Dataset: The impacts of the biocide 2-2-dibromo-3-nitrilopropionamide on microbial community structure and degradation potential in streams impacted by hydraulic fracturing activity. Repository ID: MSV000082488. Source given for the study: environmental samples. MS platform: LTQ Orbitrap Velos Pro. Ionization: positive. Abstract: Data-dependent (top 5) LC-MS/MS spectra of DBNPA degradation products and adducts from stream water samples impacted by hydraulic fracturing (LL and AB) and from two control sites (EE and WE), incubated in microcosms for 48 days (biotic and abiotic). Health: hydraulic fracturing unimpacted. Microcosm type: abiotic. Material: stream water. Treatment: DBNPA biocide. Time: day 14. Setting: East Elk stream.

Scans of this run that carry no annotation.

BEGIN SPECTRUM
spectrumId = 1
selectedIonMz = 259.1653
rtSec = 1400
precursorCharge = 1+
m/e|Relative intensity
242.139|100
209.165|22
114.091|16
241.155|16
227.175|12
128.071|8
179.953|5
100.112|5
175.112|4
224.128|4
END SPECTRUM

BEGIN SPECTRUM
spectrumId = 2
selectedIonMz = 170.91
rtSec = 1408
m/e|Relative intensity
120.024|100
152.903|96
71.086|26
86.052|22
94.057|21
76.066|19
83.018|18
73.924|18
76.928|18
61.992|17
END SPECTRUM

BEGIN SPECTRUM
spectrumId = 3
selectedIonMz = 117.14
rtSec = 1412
m/e|Relative intensity
100.112|100
83.057|6
58.960|6
115.085|6
62.947|5
75.061|5
54.991|5
65.052|5
END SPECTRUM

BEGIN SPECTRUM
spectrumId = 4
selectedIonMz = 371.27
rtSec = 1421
m/e|Relative intensity
354.239|100
337.212|29
244.202|11
336.228|8
355.070|6
353.255|6
227.175|3
END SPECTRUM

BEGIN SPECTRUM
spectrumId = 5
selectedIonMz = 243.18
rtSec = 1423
m/e|Relative intensity
193.139|100
226.144|43
196.954|25
225.160|20
215.152|18
173.123|8
123.117|8
227.936|6
181.930|6
197.961|5
END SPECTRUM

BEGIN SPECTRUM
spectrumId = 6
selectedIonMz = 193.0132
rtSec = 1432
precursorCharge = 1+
m/e|Relative intensity
174.149|100
165.018|75
176.046|60
193.013|41
120.024|36
175.152|31
175.919|21
150.066|13
166.061|13
156.138|12
END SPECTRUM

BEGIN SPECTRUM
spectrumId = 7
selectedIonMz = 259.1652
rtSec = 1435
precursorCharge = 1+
m/e|Relative intensity
242.139|100
209.165|17
114.091|16
241.155|16
227.176|10
128.071|8
214.144|4
224.128|4
175.112|3
100.112|3
END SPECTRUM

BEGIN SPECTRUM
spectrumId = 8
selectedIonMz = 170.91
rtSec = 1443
m/e|Relative intensity
170.914|100
120.024|31
152.903|19
71.085|5
154.050|4
128.999|3
150.885|3
96.962|3
125.865|3
138.973|3
END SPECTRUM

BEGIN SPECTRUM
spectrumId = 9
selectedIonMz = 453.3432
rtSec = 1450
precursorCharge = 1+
m/e|Relative intensity
435.334|100
453.345|51
336.229|13
209.166|12
226.192|6
210.150|3
417.324|3
END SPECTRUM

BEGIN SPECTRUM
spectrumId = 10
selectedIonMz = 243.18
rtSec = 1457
m/e|Relative intensity
193.139|100
226.144|35
215.152|19
196.953|17
225.160|13
173.123|9
123.117|8
227.936|4
181.930|4
197.961|3
END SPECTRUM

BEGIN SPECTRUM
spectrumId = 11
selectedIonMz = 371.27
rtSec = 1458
m/e|Relative intensity
354.239|100
337.212|25
355.070|15
244.202|11
336.228|7
353.255|6
227.176|2
352.908|2
END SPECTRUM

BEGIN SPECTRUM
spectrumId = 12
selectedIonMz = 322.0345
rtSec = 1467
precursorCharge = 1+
m/e|Relative intensity
304.024|100
322.035|17
303.040|3
END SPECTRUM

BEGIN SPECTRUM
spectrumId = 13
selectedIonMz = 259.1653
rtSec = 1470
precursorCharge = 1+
m/e|Relative intensity
242.139|100
114.091|17
241.155|17
209.165|12
128.071|9
227.175|7
224.128|4
214.144|4
179.953|4
120.024|3
END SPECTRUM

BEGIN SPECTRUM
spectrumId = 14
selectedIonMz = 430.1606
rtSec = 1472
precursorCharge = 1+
m/e|Relative intensity
385.103|100
320.919|29
331.796|16
318.922|15
385.207|14
347.850|11
120.024|10
368.076|8
331.850|7
342.018|7
END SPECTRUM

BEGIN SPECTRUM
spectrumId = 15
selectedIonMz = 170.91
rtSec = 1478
m/e|Relative intensity
120.024|100
152.903|69
129.958|14
154.051|13
154.108|12
85.053|12
59.970|12
164.126|11
62.917|11
120.908|11
END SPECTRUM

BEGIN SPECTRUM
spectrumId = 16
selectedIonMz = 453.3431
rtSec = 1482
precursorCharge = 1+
m/e|Relative intensity
435.333|100
436.336|37
209.165|33
336.228|21
453.344|12
226.191|10
210.149|6
417.323|5
337.231|3
210.168|3
END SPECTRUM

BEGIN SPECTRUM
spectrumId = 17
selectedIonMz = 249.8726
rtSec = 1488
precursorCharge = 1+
m/e|Relative intensity
249.873|100
231.862|86
120.024|30
232.870|12
232.040|8
237.893|7
200.146|6
219.844|3
151.099|3
143.131|3
END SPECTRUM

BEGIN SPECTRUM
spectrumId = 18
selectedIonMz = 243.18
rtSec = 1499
m/e|Relative intensity
193.139|100
226.144|45
215.152|21
225.160|19
196.954|19
123.117|13
173.123|10
227.935|5
181.930|4
226.108|3
END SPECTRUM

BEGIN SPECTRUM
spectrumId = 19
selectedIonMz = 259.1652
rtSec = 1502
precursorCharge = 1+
m/e|Relative intensity
242.139|100
114.091|15
241.155|14
209.165|8
128.071|8
224.128|5
227.176|5
214.144|4
175.112|3
179.953|3
END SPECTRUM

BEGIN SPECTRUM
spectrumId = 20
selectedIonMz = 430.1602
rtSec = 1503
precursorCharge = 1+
m/e|Relative intensity
385.103|100
320.919|25
318.922|17
120.024|12
342.018|11
331.796|11
368.077|11
331.849|11
385.207|10
413.077|9
END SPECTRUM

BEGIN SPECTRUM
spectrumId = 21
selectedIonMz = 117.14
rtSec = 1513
m/e|Relative intensity
100.112|100
52.977|7
94.940|7
92.083|6
67.012|6
101.141|6
END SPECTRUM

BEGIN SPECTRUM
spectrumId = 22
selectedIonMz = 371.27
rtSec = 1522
m/e|Relative intensity
354.239|100
337.212|28
244.202|11
355.070|11
336.228|7
353.255|6
227.175|2
352.908|2
END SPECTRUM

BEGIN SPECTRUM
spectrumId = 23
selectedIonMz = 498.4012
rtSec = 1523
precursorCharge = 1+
m/e|Relative intensity
481.302|100
482.286|33
480.727|30
481.734|29
354.240|26
337.212|12
372.249|11
355.220|10
382.234|10
481.099|10
END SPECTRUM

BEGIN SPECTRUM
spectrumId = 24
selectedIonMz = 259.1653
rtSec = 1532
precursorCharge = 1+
m/e|Relative intensity
242.139|100
114.091|17
241.155|14
128.071|8
209.165|7
224.128|4
227.175|4
214.144|4
179.953|2
END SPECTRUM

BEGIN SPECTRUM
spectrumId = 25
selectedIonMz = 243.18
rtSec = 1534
m/e|Relative intensity
193.139|100
226.144|53
196.954|25
225.160|23
215.152|19
123.117|13
173.123|11
181.930|7
227.936|7
120.024|5
END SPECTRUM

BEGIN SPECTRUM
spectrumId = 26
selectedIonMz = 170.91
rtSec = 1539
m/e|Relative intensity
120.024|100
152.903|70
154.050|20
71.085|15
152.855|11
92.857|10
127.165|10
150.173|10
126.849|10
62.896|10
END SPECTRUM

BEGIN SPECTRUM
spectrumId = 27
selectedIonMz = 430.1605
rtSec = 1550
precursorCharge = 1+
m/e|Relative intensity
385.103|100
320.919|43
318.922|26
342.018|21
413.077|18
331.796|16
331.850|12
120.024|12
208.953|11
385.207|10
END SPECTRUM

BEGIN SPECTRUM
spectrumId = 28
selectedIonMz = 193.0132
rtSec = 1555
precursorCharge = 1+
m/e|Relative intensity
174.149|100
165.018|74
176.046|54
193.013|43
175.152|33
120.024|26
166.061|18
150.066|15
156.138|14
175.919|12
END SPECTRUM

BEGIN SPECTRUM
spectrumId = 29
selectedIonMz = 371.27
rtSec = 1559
m/e|Relative intensity
354.239|100
337.212|25
355.070|11
244.202|10
336.228|6
353.255|6
227.176|3
352.909|2
END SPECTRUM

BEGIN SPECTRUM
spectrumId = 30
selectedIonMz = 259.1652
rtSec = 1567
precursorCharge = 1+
m/e|Relative intensity
242.139|100
114.091|16
241.155|14
128.071|7
209.165|5
224.128|4
214.144|4
227.176|4
179.953|3
175.112|2
END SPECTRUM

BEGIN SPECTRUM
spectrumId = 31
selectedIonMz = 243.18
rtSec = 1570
m/e|Relative intensity
193.139|100
226.144|62
196.954|29
225.160|27
215.152|19
123.117|14
173.123|9
227.935|8
181.930|7
226.107|5
END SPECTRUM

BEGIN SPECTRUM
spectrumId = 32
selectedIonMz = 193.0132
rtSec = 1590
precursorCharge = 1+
m/e|Relative intensity
174.149|100
165.018|71
176.046|47
193.013|39
175.153|25
120.024|22
166.061|14
156.138|13
150.066|12
175.920|11
END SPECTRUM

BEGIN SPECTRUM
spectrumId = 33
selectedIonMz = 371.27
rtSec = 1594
m/e|Relative intensity
354.239|100
337.212|26
244.202|11
355.070|9
336.228|7
353.255|6
227.175|4
END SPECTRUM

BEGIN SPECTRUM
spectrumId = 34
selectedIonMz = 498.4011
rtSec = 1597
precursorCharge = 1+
m/e|Relative intensity
481.302|100
481.734|44
480.728|36
354.239|31
482.287|24
337.212|15
482.341|14
371.266|13
463.291|13
372.251|9
END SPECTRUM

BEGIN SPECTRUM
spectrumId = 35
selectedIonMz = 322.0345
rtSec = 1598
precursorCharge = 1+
m/e|Relative intensity
304.024|100
322.035|19
303.040|4
END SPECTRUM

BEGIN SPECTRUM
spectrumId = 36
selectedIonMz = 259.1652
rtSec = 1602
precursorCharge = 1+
m/e|Relative intensity
242.139|100
114.091|17
241.155|14
128.071|8
209.165|5
214.144|4
224.128|4
227.176|3
179.953|3
175.112|2
END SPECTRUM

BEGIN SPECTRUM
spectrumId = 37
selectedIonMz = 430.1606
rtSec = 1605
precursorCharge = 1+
m/e|Relative intensity
385.103|100
320.919|22
331.797|22
318.922|15
347.849|13
342.018|12
120.024|10
331.849|9
368.076|9
319.926|8
END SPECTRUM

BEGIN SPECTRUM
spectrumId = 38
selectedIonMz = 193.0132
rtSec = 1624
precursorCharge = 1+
m/e|Relative intensity
174.149|100
165.018|74
176.046|41
193.013|39
120.024|21
175.153|21
156.138|18
166.061|15
150.066|10
175.919|9
END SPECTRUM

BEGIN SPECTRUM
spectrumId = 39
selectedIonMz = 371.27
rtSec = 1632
m/e|Relative intensity
354.239|100
337.212|28
244.202|11
336.228|8
353.255|6
355.070|6
227.175|3
END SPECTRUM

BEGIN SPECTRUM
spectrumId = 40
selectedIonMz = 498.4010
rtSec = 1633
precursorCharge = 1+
m/e|Relative intensity
481.302|100
482.285|34
480.727|30
481.735|30
354.238|29
337.213|15
482.340|10
371.265|10
382.234|10
244.203|8
END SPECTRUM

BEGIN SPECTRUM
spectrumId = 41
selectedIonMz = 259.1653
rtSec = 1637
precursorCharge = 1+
m/e|Relative intensity
242.139|100
114.091|17
241.155|14
128.071|8
209.165|7
224.128|5
179.953|4
214.144|4
227.175|4
175.112|3
END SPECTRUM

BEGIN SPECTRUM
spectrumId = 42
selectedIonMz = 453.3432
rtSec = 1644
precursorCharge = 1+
m/e|Relative intensity
435.334|100
453.345|28
209.165|21
336.229|18
436.338|9
226.192|9
210.149|5
417.324|5
326.281|2
343.308|2
END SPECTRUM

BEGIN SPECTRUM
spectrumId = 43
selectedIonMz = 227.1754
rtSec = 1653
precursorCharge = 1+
m/e|Relative intensity
210.168|100
120.024|15
210.148|3
101.115|3
100.112|3
164.146|2
END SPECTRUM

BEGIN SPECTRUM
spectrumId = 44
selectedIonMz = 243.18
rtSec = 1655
m/e|Relative intensity
193.139|100
226.144|85
108.044|56
225.160|39
196.954|26
136.076|20
215.152|16
123.117|13
173.123|12
227.936|9
END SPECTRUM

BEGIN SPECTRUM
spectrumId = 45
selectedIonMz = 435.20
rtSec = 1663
m/e|Relative intensity
336.228|100
226.191|44
343.152|41
417.322|33
361.162|23
209.165|20
251.149|16
417.189|14
210.149|12
159.102|7
END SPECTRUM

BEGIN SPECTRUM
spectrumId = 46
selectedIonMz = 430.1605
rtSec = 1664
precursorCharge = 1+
m/e|Relative intensity
385.103|100
320.919|40
318.922|24
331.797|11
331.849|11
208.953|10
342.018|10
413.076|9
347.849|8
120.024|7
END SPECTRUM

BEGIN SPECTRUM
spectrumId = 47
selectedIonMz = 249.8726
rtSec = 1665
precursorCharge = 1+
m/e|Relative intensity
249.872|100
231.862|86
120.024|21
200.147|13
232.870|8
184.133|6
232.040|5
230.873|4
152.028|4
231.827|4
END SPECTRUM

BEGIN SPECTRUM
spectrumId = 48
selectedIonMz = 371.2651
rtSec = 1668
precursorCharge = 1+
m/e|Relative intensity
354.239|100
337.212|26
244.202|12
336.228|8
353.255|6
355.070|4
227.176|3
END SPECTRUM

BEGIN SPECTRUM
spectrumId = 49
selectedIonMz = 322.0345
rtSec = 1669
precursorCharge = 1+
m/e|Relative intensity
304.024|100
322.035|19
303.040|3
END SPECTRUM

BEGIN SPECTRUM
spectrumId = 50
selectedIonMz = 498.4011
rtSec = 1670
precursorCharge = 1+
m/e|Relative intensity
481.302|100
354.239|35
480.727|30
481.733|24
482.285|23
371.265|15
337.212|14
355.222|11
372.251|11
454.348|10
END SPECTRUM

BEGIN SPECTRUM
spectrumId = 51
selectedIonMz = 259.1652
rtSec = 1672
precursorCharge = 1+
m/e|Relative intensity
242.139|100
114.091|17
241.155|14
128.071|8
209.165|6
224.128|5
214.144|5
227.175|4
179.953|3
END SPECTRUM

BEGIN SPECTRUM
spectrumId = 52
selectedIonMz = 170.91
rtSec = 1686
m/e|Relative intensity
120.024|100
71.085|51
152.903|50
154.050|30
153.110|14
147.969|13
66.958|13
86.001|13
127.860|12
109.092|12
END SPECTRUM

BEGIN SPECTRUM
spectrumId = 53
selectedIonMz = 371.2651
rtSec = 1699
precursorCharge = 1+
m/e|Relative intensity
354.239|100
337.212|27
244.202|12
336.228|7
353.255|6
355.070|5
227.175|3
END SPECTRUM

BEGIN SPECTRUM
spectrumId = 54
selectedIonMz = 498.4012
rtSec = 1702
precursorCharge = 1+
m/e|Relative intensity
481.302|100
482.287|29
481.735|25
480.727|23
354.239|17
337.212|16
372.251|15
355.223|12
463.292|10
216.123|10
END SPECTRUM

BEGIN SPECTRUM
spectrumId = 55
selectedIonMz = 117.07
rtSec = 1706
m/e|Relative intensity
100.112|100
63.043|7
54.054|6
100.055|5
100.053|4
END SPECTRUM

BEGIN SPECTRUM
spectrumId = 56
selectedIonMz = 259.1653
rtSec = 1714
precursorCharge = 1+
m/e|Relative intensity
242.139|100
114.091|18
241.155|14
128.071|8
209.165|6
214.144|4
224.128|4
227.176|4
179.953|3
END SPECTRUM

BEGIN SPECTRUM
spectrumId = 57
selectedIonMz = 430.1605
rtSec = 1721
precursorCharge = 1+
m/e|Relative intensity
385.103|100
342.018|21
320.919|21
331.796|16
318.922|15
331.849|9
347.849|8
368.076|7
319.926|7
360.028|6
END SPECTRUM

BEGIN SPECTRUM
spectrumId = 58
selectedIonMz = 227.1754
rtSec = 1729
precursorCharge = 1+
m/e|Relative intensity
210.168|100
120.024|12
164.146|5
101.115|4
100.112|3
111.872|2
73.034|2
64.901|2
END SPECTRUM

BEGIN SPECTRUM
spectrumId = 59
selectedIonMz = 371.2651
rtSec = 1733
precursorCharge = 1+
m/e|Relative intensity
354.239|100
337.212|31
244.202|12
336.228|8
353.255|5
227.175|3
355.070|3
END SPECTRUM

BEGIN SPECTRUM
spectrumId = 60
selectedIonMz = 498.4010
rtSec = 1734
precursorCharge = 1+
m/e|Relative intensity
481.302|100
482.285|32
354.239|24
371.265|15
480.726|15
481.735|14
337.211|12
372.249|8
464.275|8
482.341|7
END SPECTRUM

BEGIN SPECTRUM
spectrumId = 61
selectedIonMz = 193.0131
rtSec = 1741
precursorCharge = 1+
m/e|Relative intensity
174.149|100
165.018|93
193.013|47
176.046|39
175.152|27
143.094|18
120.024|18
166.061|14
156.138|10
150.066|9
END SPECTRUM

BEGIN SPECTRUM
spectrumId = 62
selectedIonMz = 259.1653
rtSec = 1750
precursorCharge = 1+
m/e|Relative intensity
242.139|100
114.091|16
241.155|14
128.071|8
209.165|6
224.128|5
214.144|5
227.175|3
179.953|3
END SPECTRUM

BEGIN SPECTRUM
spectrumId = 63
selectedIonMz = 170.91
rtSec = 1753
m/e|Relative intensity
120.024|100
152.903|63
71.085|35
146.178|19
80.114|18
155.841|17
69.937|17
125.985|17
169.182|16
62.890|15
END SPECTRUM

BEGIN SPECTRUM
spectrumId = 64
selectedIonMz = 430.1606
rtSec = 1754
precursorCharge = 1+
m/e|Relative intensity
385.103|100
320.919|12
412.244|11
318.922|10
342.018|10
331.797|9
368.076|8
413.077|7
331.849|6
120.024|5
END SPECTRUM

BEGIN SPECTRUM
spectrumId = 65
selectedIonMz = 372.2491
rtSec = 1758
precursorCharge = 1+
m/e|Relative intensity
354.239|100
355.223|77
337.212|66
336.228|8
245.186|7
227.176|5
338.216|5
244.202|4
228.159|2
END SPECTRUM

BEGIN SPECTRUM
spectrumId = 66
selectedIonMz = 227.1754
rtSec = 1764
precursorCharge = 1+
m/e|Relative intensity
210.168|100
120.024|10
210.148|5
164.146|4
100.112|4
END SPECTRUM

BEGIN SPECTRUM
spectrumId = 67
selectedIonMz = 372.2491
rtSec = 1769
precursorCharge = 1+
m/e|Relative intensity
355.242|100
356.226|85
338.216|35
337.231|4
120.024|3
354.239|3
337.213|2
246.189|2
END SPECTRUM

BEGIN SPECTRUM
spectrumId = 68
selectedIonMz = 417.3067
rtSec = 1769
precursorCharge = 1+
m/e|Relative intensity
318.896|100
336.907|64
335.244|56
209.165|28
309.254|19
202.107|18
216.123|14
217.127|13
120.024|11
203.110|11
END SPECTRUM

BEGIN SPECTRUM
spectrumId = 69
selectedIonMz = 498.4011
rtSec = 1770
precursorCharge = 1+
m/e|Relative intensity
481.302|100
481.735|26
482.283|23
354.238|21
480.728|20
355.223|17
463.292|15
482.342|13
371.266|13
370.234|11
END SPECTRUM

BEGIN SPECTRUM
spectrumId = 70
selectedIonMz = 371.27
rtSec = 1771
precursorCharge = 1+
m/e|Relative intensity
354.239|100
337.212|26
244.202|11
336.228|7
353.255|6
355.070|4
227.175|2
END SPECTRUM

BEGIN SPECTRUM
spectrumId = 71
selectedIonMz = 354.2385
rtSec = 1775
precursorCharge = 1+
m/e|Relative intensity
337.212|100
336.228|46
210.149|18
227.175|7
209.165|6
228.159|5
END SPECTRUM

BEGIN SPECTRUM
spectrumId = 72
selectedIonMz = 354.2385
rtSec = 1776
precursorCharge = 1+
m/e|Relative intensity
337.212|100
338.216|18
210.149|12
266.999|12
336.228|6
285.010|5
228.160|5
227.175|3
209.165|3
211.152|2
END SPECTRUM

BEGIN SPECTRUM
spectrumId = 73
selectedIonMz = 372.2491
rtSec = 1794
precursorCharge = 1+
m/e|Relative intensity
354.239|100
355.223|84
337.212|78
336.228|10
245.186|8
227.176|7
372.249|6
338.216|5
210.149|3
244.202|3
END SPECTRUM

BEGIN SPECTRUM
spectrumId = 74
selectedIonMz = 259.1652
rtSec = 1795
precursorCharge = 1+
m/e|Relative intensity
242.139|100
114.091|16
241.155|14
128.071|8
209.165|7
214.144|5
224.128|4
227.175|3
179.953|3
175.112|2
END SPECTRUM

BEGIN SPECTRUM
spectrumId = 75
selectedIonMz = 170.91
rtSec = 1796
m/e|Relative intensity
120.024|100
152.903|94
71.086|90
100.076|32
166.147|20
129.102|20
80.881|19
111.842|19
135.120|18
74.950|17
END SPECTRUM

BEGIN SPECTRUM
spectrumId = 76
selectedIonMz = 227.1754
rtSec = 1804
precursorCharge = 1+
m/e|Relative intensity
210.168|100
120.024|13
164.145|8
101.115|4
100.112|3
END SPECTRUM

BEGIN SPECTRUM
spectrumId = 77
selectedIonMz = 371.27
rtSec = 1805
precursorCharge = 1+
m/e|Relative intensity
354.239|100
337.212|29
244.202|12
336.228|8
353.255|6
227.176|3
END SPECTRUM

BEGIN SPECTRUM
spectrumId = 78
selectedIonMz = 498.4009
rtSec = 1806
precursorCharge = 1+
m/e|Relative intensity
481.302|100
482.286|45
354.239|23
337.212|19
481.735|18
480.727|17
482.340|17
370.234|14
372.250|12
355.223|11
END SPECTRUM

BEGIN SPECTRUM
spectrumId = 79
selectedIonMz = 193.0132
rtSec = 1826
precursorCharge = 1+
m/e|Relative intensity
174.149|100
165.018|72
193.013|45
176.046|40
175.152|30
120.023|27
143.094|25
166.061|18
164.050|14
165.053|13
END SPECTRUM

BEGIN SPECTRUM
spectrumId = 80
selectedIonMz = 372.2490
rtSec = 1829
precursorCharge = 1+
m/e|Relative intensity
354.239|100
355.223|77
337.212|67
336.228|9
245.186|7
338.216|7
227.176|6
244.202|4
241.155|3
228.160|2
END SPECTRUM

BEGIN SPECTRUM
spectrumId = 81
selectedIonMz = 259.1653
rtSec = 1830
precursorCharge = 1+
m/e|Relative intensity
242.139|100
114.091|17
241.155|14
128.071|8
209.165|6
224.128|4
227.176|4
214.144|4
179.953|3
END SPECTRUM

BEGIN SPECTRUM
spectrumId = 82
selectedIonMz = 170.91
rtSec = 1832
m/e|Relative intensity
152.904|100
120.024|81
154.050|49
71.085|33
80.915|27
64.009|26
97.007|26
143.930|25
103.994|25
61.020|25
END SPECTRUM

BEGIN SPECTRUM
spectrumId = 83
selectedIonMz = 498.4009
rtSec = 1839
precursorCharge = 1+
m/e|Relative intensity
481.302|100
354.239|45
482.285|31
482.341|18
337.212|18
480.726|16
382.235|15
481.736|14
480.985|12
372.249|11
END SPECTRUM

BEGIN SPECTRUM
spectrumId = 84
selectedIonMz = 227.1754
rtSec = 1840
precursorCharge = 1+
m/e|Relative intensity
210.168|100
164.146|15
120.024|7
101.115|4
100.112|4
210.148|3
END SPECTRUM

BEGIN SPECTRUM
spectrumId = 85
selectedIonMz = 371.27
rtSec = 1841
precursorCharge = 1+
m/e|Relative intensity
354.239|100
337.212|31
244.202|12
336.228|8
353.255|6
227.175|3
355.070|3
END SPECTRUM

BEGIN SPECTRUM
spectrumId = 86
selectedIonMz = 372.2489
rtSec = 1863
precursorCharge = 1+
m/e|Relative intensity
354.239|100
355.223|72
337.212|59
336.228|8
245.186|7
338.216|6
227.176|5
244.202|4
255.170|3
354.198|2
END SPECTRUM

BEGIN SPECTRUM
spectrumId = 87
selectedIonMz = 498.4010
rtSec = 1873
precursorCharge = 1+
m/e|Relative intensity
481.302|100
482.286|35
354.239|29
482.342|22
337.212|17
480.985|16
382.234|16
454.347|13
355.223|12
480.727|12
END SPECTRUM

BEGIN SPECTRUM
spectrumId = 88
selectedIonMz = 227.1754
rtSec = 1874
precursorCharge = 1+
m/e|Relative intensity
210.168|100
120.024|11
164.146|9
100.112|7
160.133|6
101.116|4
210.148|3
209.926|2
END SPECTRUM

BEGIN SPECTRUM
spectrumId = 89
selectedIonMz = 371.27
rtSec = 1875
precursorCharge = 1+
m/e|Relative intensity
354.239|100
337.212|29
244.202|11
336.228|8
353.255|6
240.123|6
227.175|3
355.070|2
353.074|2
242.139|2
END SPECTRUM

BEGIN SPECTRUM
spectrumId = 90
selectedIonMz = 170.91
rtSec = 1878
m/e|Relative intensity
120.024|100
152.904|75
154.050|42
71.086|42
154.061|23
100.075|23
129.079|18
91.914|16
51.029|16
87.992|15
END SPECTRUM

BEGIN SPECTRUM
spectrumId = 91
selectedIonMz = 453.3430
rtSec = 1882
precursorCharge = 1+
m/e|Relative intensity
435.334|100
453.344|97
436.337|30
209.165|18
336.229|17
226.192|10
210.149|5
417.324|4
343.307|3
337.232|2
END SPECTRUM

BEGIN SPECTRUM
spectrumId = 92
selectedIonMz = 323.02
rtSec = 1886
m/e|Relative intensity
304.024|100
323.019|43
305.027|7
END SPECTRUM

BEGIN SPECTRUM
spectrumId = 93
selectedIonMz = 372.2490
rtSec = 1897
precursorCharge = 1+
m/e|Relative intensity
354.239|100
355.223|69
337.212|56
336.228|8
338.215|6
245.186|6
227.175|5
244.202|5
255.170|3
241.155|2
END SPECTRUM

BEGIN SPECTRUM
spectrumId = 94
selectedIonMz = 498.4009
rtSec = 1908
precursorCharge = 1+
m/e|Relative intensity
481.302|100
482.286|62
354.239|35
371.266|19
464.275|17
372.250|14
337.212|13
244.202|7
355.223|6
482.343|5
END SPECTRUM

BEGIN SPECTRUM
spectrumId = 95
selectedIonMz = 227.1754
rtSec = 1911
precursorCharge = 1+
m/e|Relative intensity
210.168|100
120.024|11
164.146|11
160.133|8
100.112|7
168.175|4
210.148|4
200.035|2
END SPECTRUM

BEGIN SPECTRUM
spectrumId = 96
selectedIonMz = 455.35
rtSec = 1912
m/e|Relative intensity
436.336|100
455.350|72
437.339|34
210.168|21
209.165|20
337.232|19
336.228|6
227.195|6
226.191|6
418.326|6
END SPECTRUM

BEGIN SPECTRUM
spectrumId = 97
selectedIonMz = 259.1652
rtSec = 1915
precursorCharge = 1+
m/e|Relative intensity
242.139|100
114.091|17
241.155|15
128.071|8
209.165|5
214.144|5
224.128|4
227.176|4
179.953|3
END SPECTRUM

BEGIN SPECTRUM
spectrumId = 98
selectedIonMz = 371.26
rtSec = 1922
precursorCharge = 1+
m/e|Relative intensity
354.239|100
337.212|27
244.202|11
336.228|7
353.255|6
355.070|5
353.074|3
227.175|3
240.123|3
353.207|2
END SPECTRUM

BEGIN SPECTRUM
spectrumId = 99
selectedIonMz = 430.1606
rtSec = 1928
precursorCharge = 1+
m/e|Relative intensity
385.103|100
385.243|97
412.245|12
368.076|11
412.281|9
386.265|6
385.206|4
331.849|4
331.796|4
120.024|4
END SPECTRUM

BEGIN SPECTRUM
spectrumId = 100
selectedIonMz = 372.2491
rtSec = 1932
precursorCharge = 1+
m/e|Relative intensity
354.239|100
355.223|62
337.212|49
336.228|7
338.216|5
244.202|5
245.186|5
227.175|4
241.155|3
255.170|2
END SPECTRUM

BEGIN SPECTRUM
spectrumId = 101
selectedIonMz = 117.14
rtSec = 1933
m/e|Relative intensity
100.112|100
74.017|8
103.096|7
102.884|6
98.939|6
57.954|6
50.078|6
64.058|5
END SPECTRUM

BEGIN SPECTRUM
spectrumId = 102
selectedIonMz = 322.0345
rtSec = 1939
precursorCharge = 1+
m/e|Relative intensity
304.024|100
322.035|20
305.027|8
END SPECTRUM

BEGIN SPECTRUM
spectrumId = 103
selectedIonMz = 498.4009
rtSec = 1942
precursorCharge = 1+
m/e|Relative intensity
481.302|100
482.286|58
354.239|33
337.212|22
371.265|19
464.276|15
372.249|14
482.341|11
244.202|9
355.223|9
END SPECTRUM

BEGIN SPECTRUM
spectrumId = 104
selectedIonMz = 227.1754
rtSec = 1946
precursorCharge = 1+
m/e|Relative intensity
210.168|100
120.024|10
164.146|6
100.112|4
101.116|2
END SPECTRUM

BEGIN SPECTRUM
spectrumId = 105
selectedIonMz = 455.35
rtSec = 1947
m/e|Relative intensity
436.336|100
455.350|70
437.339|27
209.165|20
210.168|18
337.232|17
418.326|6
226.191|6
336.228|6
227.195|5
END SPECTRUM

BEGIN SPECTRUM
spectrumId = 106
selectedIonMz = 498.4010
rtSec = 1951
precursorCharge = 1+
m/e|Relative intensity
481.340|100
453.346|71
354.241|36
371.267|32
480.356|26
337.212|16
481.306|14
480.324|12
371.305|12
481.104|11
END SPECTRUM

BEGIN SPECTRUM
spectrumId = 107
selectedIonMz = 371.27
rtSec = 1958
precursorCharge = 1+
m/e|Relative intensity
354.239|100
337.212|29
244.202|11
336.228|8
353.255|6
353.074|4
227.176|3
353.207|3
240.123|3
355.070|2
END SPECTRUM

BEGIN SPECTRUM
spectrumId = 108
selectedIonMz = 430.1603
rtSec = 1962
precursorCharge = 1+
m/e|Relative intensity
385.103|100
412.281|35
385.243|13
368.077|12
386.265|11
412.244|10
342.017|5
412.067|4
331.796|4
355.223|4
END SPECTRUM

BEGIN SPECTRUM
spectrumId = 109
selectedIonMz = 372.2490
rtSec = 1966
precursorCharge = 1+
m/e|Relative intensity
354.239|100
355.223|81
337.212|74
336.228|9
245.186|8
227.176|7
338.216|6
372.249|4
244.202|4
241.155|4
END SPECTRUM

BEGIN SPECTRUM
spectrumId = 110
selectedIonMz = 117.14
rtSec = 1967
m/e|Relative intensity
100.112|100
72.987|6
66.900|6
80.091|6
END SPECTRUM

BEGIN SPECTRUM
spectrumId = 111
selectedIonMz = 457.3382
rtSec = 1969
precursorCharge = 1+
m/e|Relative intensity
440.312|100
422.302|43
439.328|32
354.239|28
244.202|19
457.338|16
337.212|16
330.275|16
438.342|10
336.228|5
END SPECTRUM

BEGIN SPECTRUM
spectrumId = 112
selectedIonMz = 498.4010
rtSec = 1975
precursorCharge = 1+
m/e|Relative intensity
481.302|100
482.286|46
354.239|39
337.212|22
482.342|21
355.223|18
372.250|16
382.233|12
371.265|12
464.276|10
END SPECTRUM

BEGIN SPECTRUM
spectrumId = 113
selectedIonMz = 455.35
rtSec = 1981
m/e|Relative intensity
436.336|100
455.350|77
209.165|18
337.232|17
210.168|16
437.339|10
336.228|6
418.326|6
226.191|6
227.195|5
END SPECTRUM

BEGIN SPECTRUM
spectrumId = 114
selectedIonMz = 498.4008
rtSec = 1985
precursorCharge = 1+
m/e|Relative intensity
481.340|100
453.345|88
354.240|28
480.355|25
371.304|15
480.323|13
337.214|13
481.104|13
371.266|11
470.373|8
END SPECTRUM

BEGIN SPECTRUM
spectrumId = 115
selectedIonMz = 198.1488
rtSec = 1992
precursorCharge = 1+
m/e|Relative intensity
170.154|100
180.138|34
152.143|19
181.917|9
88.112|9
198.149|8
153.911|8
169.930|7
171.922|7
85.065|7
END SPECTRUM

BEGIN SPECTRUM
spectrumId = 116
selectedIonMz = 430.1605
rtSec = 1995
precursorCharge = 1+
m/e|Relative intensity
385.103|100
412.280|31
386.265|13
368.076|9
385.242|8
412.243|7
342.018|6
319.925|4
331.797|4
412.066|4
END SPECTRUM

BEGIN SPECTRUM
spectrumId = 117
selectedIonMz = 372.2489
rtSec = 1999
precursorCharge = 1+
m/e|Relative intensity
354.239|100
355.223|75
337.212|64
336.228|7
245.186|7
227.176|5
338.216|4
244.202|3
241.155|3
228.159|2
END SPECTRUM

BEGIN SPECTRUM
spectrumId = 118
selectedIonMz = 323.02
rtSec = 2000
m/e|Relative intensity
304.024|100
323.019|30
305.027|8
END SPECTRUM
